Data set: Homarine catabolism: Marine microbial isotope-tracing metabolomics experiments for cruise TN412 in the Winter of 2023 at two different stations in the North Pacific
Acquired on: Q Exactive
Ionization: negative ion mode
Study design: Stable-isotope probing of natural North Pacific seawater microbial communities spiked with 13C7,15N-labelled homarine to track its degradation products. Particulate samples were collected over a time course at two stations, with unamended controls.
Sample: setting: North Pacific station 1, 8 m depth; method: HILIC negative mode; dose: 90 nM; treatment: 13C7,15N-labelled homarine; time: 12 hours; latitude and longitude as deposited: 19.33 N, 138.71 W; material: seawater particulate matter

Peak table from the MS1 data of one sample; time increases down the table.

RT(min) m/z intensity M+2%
24.31 89.013 1.7e5 -
24.31 87.019 1.6e5 -
24.31 61.036 9.1e4 -
24.32 93.008 5.3e5 -
24.32 61.001 4.6e5 -
24.32 94.029 3.9e5 -
24.32 72.992 3.5e5 -
24.32 121.051 3.4e5 -
24.32 110.024 3.4e5 -
24.32 90.009 3.2e5 -
24.32 133.051 3.0e5 -
24.32 100.039 2.6e5 -
24.32 154.061 1.9e5 -
24.32 115.039 1.8e5 -
24.32 155.045 1.7e5 -
24.32 177.041 1.5e5 -
24.32 151.062 1.3e5 -
24.32 61.027 1.3e5 -
24.32 147.030 1.1e5 -
24.32 128.034 1.1e5 -
24.32 165.041 1.1e5 -
24.34 82.040 3.7e5 -
24.34 84.019 2.6e5 -
24.34 137.046 2.3e5 -
24.34 85.040 2.3e5 -
24.34 364.874 2.0e5 -
24.34 127.014 2.0e5 -
24.34 168.041 1.9e5 -
24.34 101.035 1.8e5 -
24.34 210.059 1.7e5 -
24.34 397.860 1.6e5 -
24.34 214.081 1.6e5 -
24.34 115.050 1.5e5 -
24.34 203.057 1.1e5 -
24.34 85.028 1.1e5 -
24.35 159.067 1.9e5 -
24.35 328.879 1.8e5 -
24.35 674.777 1.7e5 -
24.37 157.123 2.5e5 -
24.37 178.062 2.0e5 -
24.37 101.023 1.8e5 -
24.37 84.027 1.7e5 -
24.39 524.831 3.8e5 -
24.39 496.336 3.8e5 -
24.39 357.386 3.7e5 -
24.39 73.028 2.9e5 -
24.39 357.885 2.9e5 -
24.39 124.971 2.6e5 -
24.39 173.046 2.3e5 -
24.39 129.030 2.0e5 -
24.39 394.851 1.3e5 -
24.40 292.912 2.9e5 -
24.40 79.029 2.1e5 -
24.40 91.021 2.1e5 -
24.42 443.354 3.0e5 -
24.42 138.066 2.9e5 -
24.42 176.046 2.7e5 -
24.42 162.067 2.7e5 -
24.42 133.040 2.6e5 -
24.42 417.856 2.3e5 -
24.42 463.849 2.3e5 -
24.42 97.003 2.3e5 -
24.42 147.067 1.6e5 -
24.43 177.946 4.0e5 -
24.43 549.318 2.9e5 -
24.43 189.078 2.8e5 -
24.43 458.859 2.6e5 -
24.43 141.030 2.6e5 -
24.43 213.073 2.6e5 -
24.43 344.877 2.5e5 -
24.43 102.019 2.4e5 -
24.43 202.073 2.1e5 -
24.43 311.892 2.1e5 -
24.43 128.980 2.1e5 -
24.43 149.035 1.9e5 -
24.45 313.918 2.8e5 -
24.45 87.008 2.4e5 -
24.45 315.902 2.3e5 -
24.45 251.421 2.2e5 -
24.45 102.989 1.9e5 -
24.46 780.758 4.2e5 -
24.46 94.003 3.1e5 -
24.46 126.030 2.4e5 -
24.46 116.024 2.4e5 -
24.46 153.030 1.6e5 -
24.48 67.029 3.4e5 -
24.48 496.836 2.9e5 -
24.48 93.033 2.3e5 -
24.48 89.013 1.7e5 -
24.48 314.918 1.4e5 -
24.49 69.016 1.6e5 -
24.51 304.902 2.6e5 -
24.51 697.445 2.2e5 -
24.52 94.979 4.0e5 -
24.52 626.128 3.3e5 -
24.54 61.115 2.1e5 -
24.55 758.782 4.4e5 -
24.57 768.083 4.2e5 -
24.57 549.818 3.2e5 -
24.57 789.739 3.2e5 -
24.57 146.035 2.9e5 -
24.57 668.785 2.6e5 -
24.57 215.074 1.8e5 -
24.58 817.397 5.4e5 -
24.58 682.125 5.3e5 -
24.58 845.725 4.8e5 -
24.58 833.742 4.4e5 -
24.58 463.351 3.7e5 -
24.58 90.009 3.5e5 -
24.58 761.252 3.4e5 -
24.58 101.988 3.3e5 -
24.60 152.046 5.4e5 -
24.60 84.008 4.9e5 -
24.60 145.051 4.8e5 -
24.60 94.029 4.7e5 -
24.60 516.332 4.2e5 -
24.60 111.055 4.0e5 -
24.60 162.067 3.3e5 -
24.60 112.039 2.1e5 -
24.61 719.430 4.1e5 -
24.61 85.040 2.8e5 -
24.61 116.024 2.6e5 -
24.61 168.961 2.3e5 -
24.61 179.057 2.1e5 -
24.61 443.853 2.0e5 -
24.63 790.074 4.0e5 -
24.63 193.072 2.1e5 -
24.64 758.752 4.9e5 -
24.64 602.803 3.3e5 -
24.64 131.035 2.4e5 -
24.64 146.979 2.2e5 -
24.64 168.972 2.2e5 -
24.64 176.046 2.1e5 -
24.64 110.043 1.7e5 -
24.66 123.970 4.4e5 -
24.66 800.771 4.3e5 -
24.66 810.071 3.5e5 -
24.66 644.298 3.3e5 -
24.66 93.033 2.9e5 -
24.66 369.386 2.2e5 -
24.66 335.398 1.9e5 -
24.67 462.868 4.2e5 -
24.67 795.412 3.8e5 -
24.67 135.019 2.6e5 -
24.67 101.035 2.5e5 -
24.67 641.825 2.4e5 -
24.69 694.807 4.7e5 -
24.69 150.962 4.5e5 -
24.69 811.762 4.5e5 -
24.69 87.044 3.3e5 -
24.69 135.030 3.1e5 -
24.69 873.713 2.4e5 -
24.70 855.726 4.2e5 -
24.70 145.978 4.0e5 -
24.70 648.453 3.0e5 -
24.70 128.980 2.5e5 -
24.70 81.990 2.4e5 -
24.72 682.124 5.1e5 -
24.72 754.752 4.6e5 -
24.72 789.779 3.9e5 -
24.72 177.946 3.4e5 -
24.72 343.896 2.9e5 -
24.73 527.330 5.6e5 -
24.73 747.789 5.1e5 -
24.73 730.786 4.8e5 -
24.73 878.209 3.3e5 -
24.73 507.335 2.9e5 -
24.75 704.106 5.3e5 -
24.75 845.225 4.9e5 -
24.75 838.390 3.6e5 -
24.75 752.762 3.0e5 -
24.76 183.983 5.4e5 -
24.76 822.752 5.1e5 -
24.76 864.717 4.8e5 -
24.76 727.779 4.8e5 -
24.76 676.112 4.5e5 -
24.76 767.749 3.9e5 -
24.76 245.958 2.8e5 -
24.78 897.706 5.0e5 -
24.78 697.108 4.0e5 -
24.78 261.918 3.0e5 -
24.78 213.073 2.7e5 -
24.78 661.787 2.7e5 -
24.79 732.427 5.3e5 -
24.79 803.070 5.3e5 -
24.79 648.786 3.8e5 -
24.79 417.895 3.8e5 -
24.79 790.073 3.7e5 -
24.79 782.075 3.7e5 -
24.79 402.372 3.3e5 -
24.79 803.404 3.0e5 -
24.79 614.301 2.7e5 -
24.79 189.078 2.1e5 -
24.81 710.118 5.3e5 -
24.81 646.791 3.8e5 -
24.81 738.113 3.3e5 -
24.81 139.993 2.1e5 -
24.81 199.955 2.0e5 -
24.81 185.971 1.9e5 -
24.82 269.928 5.7e5 -
